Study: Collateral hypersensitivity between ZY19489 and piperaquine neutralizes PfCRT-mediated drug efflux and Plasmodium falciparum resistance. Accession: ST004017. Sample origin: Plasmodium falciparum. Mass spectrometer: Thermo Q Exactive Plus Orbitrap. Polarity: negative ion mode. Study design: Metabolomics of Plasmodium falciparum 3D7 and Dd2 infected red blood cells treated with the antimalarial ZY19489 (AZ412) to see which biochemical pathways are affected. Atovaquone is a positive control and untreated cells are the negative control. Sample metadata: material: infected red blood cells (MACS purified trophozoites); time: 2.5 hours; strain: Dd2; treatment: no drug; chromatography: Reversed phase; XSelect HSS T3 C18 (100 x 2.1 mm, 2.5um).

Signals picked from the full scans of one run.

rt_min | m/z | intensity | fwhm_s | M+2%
20.45 | 467.302 | 1.4e5 | 5 | -
20.45 | 487.319 | 9.9e4 | 33 | -
20.46 | 401.303 | 6.9e5 | 8 | -
20.46 | 266.213 | 6.3e5 | 7 | -
20.46 | 390.266 | 3.7e5 | 14 | -
20.46 | 407.281 | 3.5e5 | 5 | -
20.46 | 302.190 | 2.8e5 | 5 | 31
20.46 | 537.428 | 2.5e5 | 5 | -
20.46 | 345.232 | 2.3e5 | 4 | -
20.46 | 426.243 | 2.0e5 | 6 | -
20.46 | 347.211 | 2.0e5 | 5 | -
20.46 | 414.243 | 1.2e5 | 7 | -
20.46 | 257.213 | 1.1e5 | 8 | -
20.46 | 835.536 | 1.1e5 | 79 | -
20.46 | 492.334 | 1.0e5 | 4 | -
20.46 | 716.526 | 1.0e5 | 90 | -
20.46 | 497.324 | 9.3e4 | 45 | -
20.46 | 509.324 | 8.5e4 | 32 | -
20.46 | 400.227 | 7.9e4 | 5 | -
20.46 | 519.345 | 7.8e4 | 78 | -
20.46 | 313.222 | 7.5e4 | 3 | -
20.46 | 386.211 | 7.3e4 | 9 | -
20.47 | 376.233 | 5.0e5 | 5 | -
20.47 | 424.271 | 4.3e5 | 8 | -
20.47 | 309.255 | 2.8e5 | 6 | -
20.47 | 375.237 | 2.6e5 | 5 | -
20.47 | 308.200 | 1.8e5 | 5 | -
20.47 | 481.365 | 1.4e5 | 8 | -
20.47 | 268.156 | 1.0e5 | 10 | -
20.47 | 388.282 | 8.3e4 | 4 | -
20.47 | 387.266 | 8.3e4 | 10 | -
20.47 | 398.311 | 8.1e4 | 6 | -
20.47 | 471.300 | 7.6e4 | 5 | -
20.47 | 381.240 | 7.1e4 | 6 | -
20.48 | 466.293 | 1.7e5 | 6 | -
20.49 | 272.224 | 6.8e5 | 6 | -
20.49 | 439.274 | 6.7e5 | 6 | 30
20.49 | 375.266 | 6.3e5 | 5 | -
20.49 | 403.297 | 2.7e5 | 6 | -
20.49 | 624.497 | 8.0e4 | 3 | -
20.49 | 417.254 | 7.0e4 | 6 | -
20.50 | 461.303 | 3.7e5 | 8 | -
20.50 | 416.277 | 3.1e5 | 6 | -
20.50 | 455.350 | 2.0e5 | 10 | -
20.50 | 383.329 | 1.5e5 | 5 | -
20.50 | 443.313 | 1.2e5 | 70 | -
20.50 | 401.267 | 9.8e4 | 6 | -
20.50 | 486.392 | 8.9e4 | 16 | -
20.50 | 372.296 | 8.6e4 | 13 | -
20.50 | 442.338 | 7.9e4 | 10 | -
20.50 | 399.360 | 7.5e4 | 7 | -
20.51 | 529.348 | 1.2e5 | 5 | -
20.51 | 459.300 | 1.0e5 | 13 | -
20.51 | 474.263 | 1.0e5 | 14 | -
20.51 | 346.224 | 9.6e4 | 5 | -
20.51 | 444.309 | 8.8e4 | 16 | -
20.51 | 382.280 | 7.6e4 | 5 | -
20.52 | 437.339 | 2.8e5 | 8 | -
20.52 | 360.219 | 1.7e5 | 56 | -
20.52 | 505.329 | 1.2e5 | 59 | -
20.52 | 630.561 | 1.1e5 | 7 | -
20.52 | 416.266 | 9.8e4 | 7 | -
20.53 | 334.240 | 6.1e5 | 11 | -
20.53 | 398.256 | 2.4e5 | 12 | -
20.53 | 305.176 | 1.8e5 | 5 | -
20.53 | 277.181 | 1.4e5 | 7 | -
20.53 | 410.303 | 8.9e4 | 13 | -
20.53 | 444.390 | 6.9e4 | 7 | -
20.54 | 401.282 | 1.1e5 | 33 | -
20.55 | 416.302 | 1.7e5 | 6 | -
20.55 | 398.275 | 1.1e5 | 5 | -
20.56 | 407.269 | 9.6e4 | 10 | -
20.56 | 257.166 | 9.3e4 | 5 | -
20.56 | 422.311 | 7.7e4 | 13 | -
20.56 | 466.318 | 7.6e4 | 17 | -
20.56 | 291.180 | 7.4e4 | 3 | -
20.57 | 262.182 | 4.5e5 | 5 | -
20.57 | 466.366 | 3.0e5 | 5 | -
20.57 | 333.232 | 2.3e5 | 5 | -
20.57 | 297.255 | 1.2e5 | 5 | -
20.57 | 507.345 | 9.9e4 | 90 | -
20.57 | 436.319 | 9.1e4 | 16 | -
20.57 | 544.470 | 7.1e4 | 8 | -
20.58 | 465.334 | 4.8e5 | 10 | -
20.58 | 422.292 | 3.0e5 | 23 | 18
20.58 | 525.428 | 1.0e5 | 9 | -
20.58 | 407.263 | 8.8e4 | 4 | -
20.58 | 480.317 | 7.0e4 | 6 | -
20.59 | 307.159 | 4.7e5 | 4 | -
20.59 | 375.243 | 4.0e5 | 5 | 29
20.59 | 339.266 | 2.6e5 | 7 | -
20.59 | 408.259 | 1.4e5 | 6 | -
20.59 | 458.269 | 1.1e5 | 9 | -
20.59 | 457.329 | 1.0e5 | 26 | -
20.59 | 386.276 | 8.0e4 | 4 | -
20.59 | 381.313 | 7.3e4 | 8 | -
20.60 | 455.423 | 5.2e5 | 12 | -
20.60 | 420.277 | 4.0e5 | 15 | -
20.60 | 298.239 | 2.2e5 | 8 | -
20.60 | 441.290 | 1.4e5 | 6 | -
20.60 | 694.959 | 8.4e4 | 3 | -
20.60 | 465.298 | 5.7e5 | 5 | -
20.60 | 336.255 | 3.6e5 | 13 | -
20.60 | 422.340 | 3.1e5 | 5 | -
20.60 | 335.212 | 2.5e5 | 11 | -
20.60 | 414.335 | 1.2e5 | 5 | -
20.60 | 482.313 | 1.1e5 | 8 | -
20.60 | 417.298 | 1.0e5 | 9 | -
20.60 | 441.254 | 1.0e5 | 8 | -
20.60 | 364.262 | 9.6e4 | 5 | -
20.60 | 372.232 | 8.8e4 | 16 | -
20.60 | 375.279 | 8.1e4 | 12 | -
20.60 | 468.309 | 7.1e4 | 3 | -
20.61 | 491.350 | 1.3e5 | 64 | -
20.61 | 315.255 | 1.2e5 | 5 | -
20.61 | 508.413 | 8.8e4 | 5 | -
20.61 | 324.255 | 8.5e4 | 26 | -
20.61 | 337.209 | 8.0e4 | 9 | -
20.61 | 517.440 | 7.8e4 | 9 | -
20.62 | 554.455 | 1.4e5 | 10 | -
20.62 | 407.365 | 7.3e4 | 12 | -
20.62 | 531.345 | 6.9e4 | 54 | -
20.63 | 297.154 | 4.6e5 | 7 | -
20.63 | 469.402 | 3.5e5 | 11 | -
20.63 | 554.528 | 3.4e5 | 6 | -
20.63 | 405.314 | 2.1e5 | 15 | -
20.63 | 494.397 | 1.7e5 | 9 | -
20.63 | 257.213 | 9.3e4 | 6 | -
20.65 | 440.258 | 6.3e5 | 5 | 34
20.65 | 464.303 | 4.3e5 | 6 | -
20.65 | 467.277 | 2.3e5 | 5 | -
20.65 | 333.227 | 1.7e5 | 8 | -
20.65 | 363.266 | 1.6e5 | 51 | -
20.65 | 352.214 | 1.1e5 | 5 | -
20.65 | 267.216 | 9.4e4 | 12 | -
20.65 | 380.293 | 8.4e4 | 5 | -
20.66 | 368.245 | 5.7e5 | 6 | -
20.66 | 423.287 | 2.6e5 | 64 | -
20.66 | 374.235 | 2.6e5 | 6 | -
20.66 | 441.371 | 2.4e5 | 15 | -
20.66 | 254.177 | 2.2e5 | 5 | -
20.66 | 415.355 | 2.2e5 | 8 | -
20.66 | 372.276 | 1.6e5 | 10 | -
20.66 | 429.326 | 1.5e5 | 6 | -
20.66 | 495.454 | 1.4e5 | 13 | -
20.66 | 410.365 | 8.5e4 | 12 | -
20.66 | 429.277 | 7.9e4 | 24 | -
20.66 | 381.350 | 7.5e4 | 3 | -
20.66 | 375.230 | 7.3e4 | 10 | -
20.66 | 295.240 | 7.0e4 | 6 | -
20.67 | 267.197 | 1.1e5 | 8 | -
20.68 | 254.249 | 2.5e5 | 5 | -
20.68 | 313.182 | 1.2e5 | 4 | -
20.68 | 443.269 | 8.3e4 | 19 | -
20.69 | 397.308 | 6.2e5 | 7 | -
20.69 | 393.350 | 6.0e5 | 6 | -
20.69 | 425.340 | 5.9e5 | 6 | -
20.69 | 378.230 | 4.4e5 | 6 | -
20.69 | 407.293 | 3.9e5 | 7 | -
20.69 | 475.319 | 2.4e5 | 16 | -
20.69 | 408.240 | 1.5e5 | 6 | -
20.69 | 537.392 | 1.1e5 | 8 | -
20.69 | 373.264 | 1.1e5 | 6 | -
20.69 | 303.238 | 9.5e4 | 3 | -
20.70 | 433.308 | 6.5e5 | 6 | -
20.70 | 493.329 | 2.5e5 | 9 | -
20.70 | 747.520 | 2.3e5 | 76 | -
20.70 | 401.259 | 1.6e5 | 11 | -
20.70 | 469.285 | 1.1e5 | 6 | -
20.70 | 352.323 | 7.9e4 | 4 | -
20.71 | 362.271 | 2.9e5 | 5 | -
20.71 | 366.266 | 2.0e5 | 15 | -
20.71 | 290.177 | 1.2e5 | 6 | -
20.71 | 372.240 | 1.0e5 | 7 | -
20.72 | 446.275 | 4.0e5 | 4 | 14
20.72 | 484.413 | 3.2e5 | 6 | -
20.72 | 398.292 | 2.6e5 | 20 | 73
20.72 | 445.279 | 1.7e5 | 5 | -
20.72 | 269.224 | 1.2e5 | 6 | -
20.72 | 761.583 | 1.0e5 | 90 | -
20.72 | 374.248 | 7.7e4 | 4 | -
20.73 | 305.177 | 5.0e5 | 5 | -
20.73 | 479.314 | 2.6e5 | 58 | -
20.73 | 367.297 | 1.3e5 | 28 | -
20.73 | 437.376 | 1.1e5 | 6 | -
20.73 | 334.203 | 9.8e4 | 8 | -
20.73 | 345.240 | 9.1e4 | 9 | -
20.73 | 436.264 | 8.8e4 | 4 | -
20.73 | 416.322 | 8.1e4 | 13 | -
20.73 | 477.371 | 8.0e4 | 9 | -
20.73 | 358.240 | 7.9e4 | 12 | -
20.73 | 425.275 | 7.2e4 | 5 | -
20.74 | 460.308 | 4.5e5 | 5 | -
20.74 | 439.274 | 2.6e5 | 5 | 24
20.74 | 369.313 | 1.4e5 | 9 | -
20.74 | 399.360 | 1.0e5 | 7 | -
20.74 | 263.166 | 9.0e4 | 5 | -
20.74 | 466.293 | 7.3e4 | 4 | -
20.74 | 382.276 | 7.1e4 | 3 | -
20.75 | 535.376 | 1.1e5 | 8 | -
20.75 | 299.223 | 8.8e4 | 5 | -
20.76 | 433.358 | 1.9e5 | 7 | -
20.77 | 328.287 | 1.9e5 | 9 | -
20.77 | 389.282 | 1.8e5 | 8 | -
20.77 | 676.164 | 1.3e5 | 8 | -
20.77 | 468.345 | 8.1e4 | 22 | -
20.77 | 407.270 | 7.6e4 | 11 | -
20.77 | 454.330 | 7.4e4 | 13 | -
20.77 | 552.475 | 7.3e4 | 11 | -
20.77 | 433.249 | 7.2e4 | 4 | -
20.78 | 271.228 | 5.4e5 | 9 | -
20.78 | 477.334 | 3.3e5 | 8 | -
20.78 | 467.386 | 1.7e5 | 8 | -
20.78 | 390.339 | 1.6e5 | 6 | -
20.78 | 346.261 | 1.2e5 | 8 | -
20.78 | 533.433 | 8.2e4 | 4 | -
20.78 | 453.290 | 8.0e4 | 6 | -
20.79 | 256.192 | 2.2e5 | 6 | -
20.79 | 344.224 | 1.6e5 | 6 | -
20.79 | 365.318 | 8.8e4 | 5 | -
20.80 | 323.235 | 2.3e5 | 9 | -
20.80 | 420.361 | 1.8e5 | 6 | -
20.80 | 648.169 | 9.3e4 | 8 | -
20.80 | 480.298 | 9.3e4 | 57 | -
20.80 | 433.321 | 8.6e4 | 6 | -
20.81 | 460.248 | 8.0e4 | 18 | -
20.81 | 382.297 | 7.4e4 | 6 | -
20.82 | 428.258 | 3.9e5 | 5 | 36
20.82 | 452.303 | 3.4e5 | 5 | -
20.82 | 401.303 | 3.3e5 | 6 | -
20.82 | 438.287 | 2.5e5 | 8 | -
20.82 | 451.355 | 2.0e5 | 8 | -
20.82 | 457.285 | 1.4e5 | 19 | -
20.82 | 455.277 | 1.1e5 | 6 | -
20.82 | 556.434 | 1.0e5 | 11 | -
20.82 | 331.240 | 9.5e4 | 8 | -
20.82 | 503.314 | 7.6e4 | 63 | -
20.82 | 261.198 | 7.6e4 | 4 | -
20.83 | 424.344 | 5.9e5 | 8 | -
20.83 | 392.245 | 2.1e5 | 7 | -
20.83 | 329.245 | 1.2e5 | 8 | -
20.83 | 332.260 | 9.7e4 | 5 | -
20.83 | 428.322 | 9.0e4 | 25 | -
20.85 | 440.314 | 2.1e5 | 5 | -
20.85 | 393.313 | 1.3e5 | 11 | -
20.86 | 353.282 | 5.6e5 | 11 | -
20.86 | 385.344 | 5.3e5 | 5 | -
20.86 | 252.161 | 3.1e5 | 6 | -
20.86 | 360.240 | 3.0e5 | 5 | -
20.86 | 441.407 | 2.0e5 | 15 | -
20.86 | 297.244 | 1.7e5 | 5 | -
20.86 | 403.238 | 1.3e5 | 9 | -
20.86 | 485.280 | 1.3e5 | 5 | -
20.86 | 333.256 | 9.9e4 | 10 | -
20.86 | 428.314 | 7.7e4 | 16 | -
20.86 | 389.290 | 7.6e4 | 10 | -
20.86 | 475.295 | 7.1e4 | 5 | -
20.87 | 449.303 | 6.5e5 | 6 | -
20.87 | 348.255 | 6.3e5 | 8 | -
20.87 | 414.335 | 5.2e5 | 6 | -
20.87 | 498.429 | 2.0e5 | 22 | -
20.87 | 354.313 | 1.5e5 | 5 | -
20.87 | 390.290 | 1.4e5 | 5 | -
20.87 | 493.366 | 1.1e5 | 45 | -
20.87 | 447.362 | 8.6e4 | 5 | -
20.87 | 329.282 | 7.0e4 | 5 | -
20.88 | 309.175 | 6.8e5 | 5 | -
20.88 | 523.376 | 5.1e5 | 5 | -
20.88 | 404.282 | 4.8e5 | 10 | -
20.88 | 440.258 | 2.0e5 | 6 | 34
20.88 | 489.334 | 1.2e5 | 72 | -
20.88 | 388.287 | 9.8e4 | 6 | -
20.88 | 430.301 | 9.5e4 | 8 | -
20.89 | 345.282 | 1.9e5 | 17 | -
20.89 | 362.247 | 1.0e5 | 5 | -
20.89 | 372.232 | 9.5e4 | 5 | -
20.89 | 388.227 | 8.3e4 | 5 | -
20.90 | 464.303 | 5.8e5 | 6 | -
20.90 | 346.240 | 2.9e5 | 6 | -
20.90 | 272.224 | 1.3e5 | 6 | -
20.90 | 414.315 | 8.4e4 | 6 | -
20.91 | 357.277 | 4.7e5 | 9 | -
20.91 | 441.371 | 3.0e5 | 6 | -
20.91 | 450.287 | 2.6e5 | 23 | -
20.91 | 361.264 | 1.8e5 | 6 | -
20.91 | 325.287 | 1.1e5 | 5 | -
20.92 | 426.243 | 1.1e5 | 8 | -
20.93 | 361.272 | 1.1e5 | 9 | -
20.94 | 279.164 | 4.9e5 | 4 | -
20.94 | 430.282 | 3.8e5 | 5 | -
20.94 | 473.360 | 7.8e4 | 17 | -
20.95 | 419.293 | 4.8e5 | 33 | -
20.95 | 452.339 | 2.4e5 | 10 | -
20.95 | 411.360 | 1.8e5 | 8 | -
20.95 | 379.298 | 1.7e5 | 20 | -
20.95 | 262.182 | 1.6e5 | 6 | -
20.95 | 414.287 | 1.5e5 | 39 | -
20.95 | 431.305 | 1.1e5 | 7 | -
20.95 | 447.337 | 7.0e4 | 13 | -
20.95 | 357.240 | 3.3e5 | 5 | -
20.95 | 372.255 | 1.1e5 | 6 | -
20.96 | 379.261 | 2.6e5 | 6 | -
20.96 | 383.292 | 2.5e5 | 74 | -
20.96 | 279.197 | 8.9e4 | 4 | -
20.96 | 395.264 | 7.9e4 | 6 | -
20.96 | 287.234 | 7.0e4 | 6 | -
20.97 | 547.359 | 1.9e5 | 6 | -
20.97 | 439.283 | 1.8e5 | 6 | -
20.97 | 459.301 | 1.3e5 | 16 | -
20.97 | 475.393 | 6.9e4 | 12 | -
20.98 | 337.287 | 3.9e5 | 6 | -
20.98 | 481.329 | 3.4e5 | 14 | -
20.98 | 398.311 | 1.4e5 | 12 | -
20.98 | 546.363 | 8.2e4 | 5 | -
20.99 | 376.250 | 2.2e5 | 12 | -
20.99 | 466.366 | 1.7e5 | 6 | -
20.99 | 373.264 | 1.4e5 | 6 | -
21.00 | 421.381 | 2.3e5 | 5 | -
21.00 | 389.246 | 1.9e5 | 5 | -
21.00 | 364.233 | 1.0e5 | 5 | -
21.00 | 569.232 | 9.7e4 | 5 | -
21.00 | 503.350 | 8.9e4 | 38 | -
21.00 | 254.213 | 8.0e4 | 17 | -
21.01 | 258.208 | 4.1e5 | 5 | -
21.01 | 309.219 | 2.9e5 | 6 | -
21.01 | 293.188 | 2.7e5 | 5 | -
21.01 | 471.301 | 1.8e5 | 5 | -
21.01 | 435.324 | 1.3e5 | 27 | -
21.01 | 410.292 | 1.2e5 | 17 | -
21.01 | 469.438 | 9.7e4 | 14 | -
21.01 | 430.330 | 9.5e4 | 11 | -
21.01 | 258.150 | 8.3e4 | 5 | -
21.01 | 350.282 | 6.9e4 | 5 | -
21.02 | 439.319 | 4.3e5 | 16 | -
21.02 | 403.298 | 3.0e5 | 10 | -
21.02 | 512.298 | 7.3e4 | 4 | -
21.03 | 485.280 | 2.1e5 | 5 | 28
21.03 | 433.358 | 1.8e5 | 6 | 33
21.03 | 279.234 | 1.5e5 | 10 | -
21.03 | 397.381 | 8.5e4 | 6 | -
21.03 | 470.361 | 8.1e4 | 16 | -
21.03 | 416.322 | 7.4e4 | 7 | -
21.03 | 263.166 | 7.2e4 | 5 | -
21.04 | 483.345 | 4.4e5 | 11 | -
21.04 | 353.201 | 3.6e5 | 5 | -
21.04 | 376.323 | 3.0e5 | 11 | -
21.04 | 334.287 | 1.8e5 | 8 | -
21.04 | 374.235 | 1.8e5 | 6 | -
21.04 | 380.282 | 1.8e5 | 9 | -
21.04 | 467.277 | 8.2e4 | 5 | -
21.04 | 439.392 | 6.9e4 | 5 | -
21.05 | 334.240 | 6.7e5 | 5 | -
21.05 | 464.303 | 5.7e5 | 12 | -
21.05 | 440.258 | 3.3e5 | 5 | 31
21.05 | 382.297 | 1.1e5 | 8 | -
21.05 | 283.229 | 9.8e4 | 8 | -
21.05 | 479.350 | 8.8e4 | 85 | -
21.06 | 413.376 | 4.2e5 | 12 | -
21.06 | 401.339 | 3.7e5 | 11 | -
21.06 | 455.350 | 3.4e5 | 12 | -
21.06 | 269.213 | 2.7e5 | 5 | -
21.06 | 452.303 | 2.6e5 | 6 | -
21.06 | 428.258 | 1.8e5 | 5 | -
21.06 | 473.397 | 1.4e5 | 25 | -
21.06 | 469.329 | 1.3e5 | 97 | -
21.06 | 542.455 | 1.1e5 | 48 | -
21.06 | 521.361 | 7.9e4 | 79 | -
21.06 | 475.355 | 7.5e4 | 60 | -
21.06 | 392.282 | 7.3e4 | 7 | -
21.07 | 390.249 | 6.2e5 | 5 | 99
21.07 | 354.266 | 5.4e5 | 6 | -
21.07 | 389.252 | 3.3e5 | 5 | -
21.07 | 314.271 | 2.3e5 | 11 | -
21.07 | 341.318 | 1.4e5 | 11 | -
21.08 | 359.256 | 5.9e5 | 6 | -
21.08 | 526.460 | 4.0e5 | 10 | -
21.08 | 452.387 | 2.3e5 | 10 | -
21.08 | 395.365 | 1.2e5 | 15 | -
21.08 | 366.227 | 9.7e4 | 4 | -
21.08 | 316.229 | 7.5e4 | 15 | -
21.09 | 319.229 | 1.6e5 | 7 | -
21.09 | 484.413 | 1.2e5 | 12 | -
21.09 | 402.343 | 8.8e4 | 11 | -
21.10 | 360.219 | 3.3e5 | 10 | -
21.10 | 424.392 | 2.8e5 | 10 | -
21.10 | 390.339 | 1.6e5 | 6 | -
21.10 | 279.197 | 8.3e4 | 5 | -
21.10 | 408.240 | 7.9e4 | 5 | -
21.11 | 445.309 | 2.3e5 | 6 | -
21.11 | 269.224 | 1.3e5 | 5 | -
21.12 | 510.428 | 1.1e5 | 6 | -
21.12 | 447.325 | 1.0e5 | 46 | -
21.12 | 310.240 | 7.8e4 | 11 | -
21.13 | 596.575 | 6.8e5 | 7 | 8
21.13 | 407.329 | 2.7e5 | 10 | -
21.13 | 428.314 | 2.2e5 | 6 | -
21.13 | 474.264 | 1.4e5 | 5 | -
21.13 | 272.166 | 9.0e4 | 4 | -
21.13 | 554.491 | 8.9e4 | 10 | -
21.13 | 413.275 | 8.6e4 | 6 | -
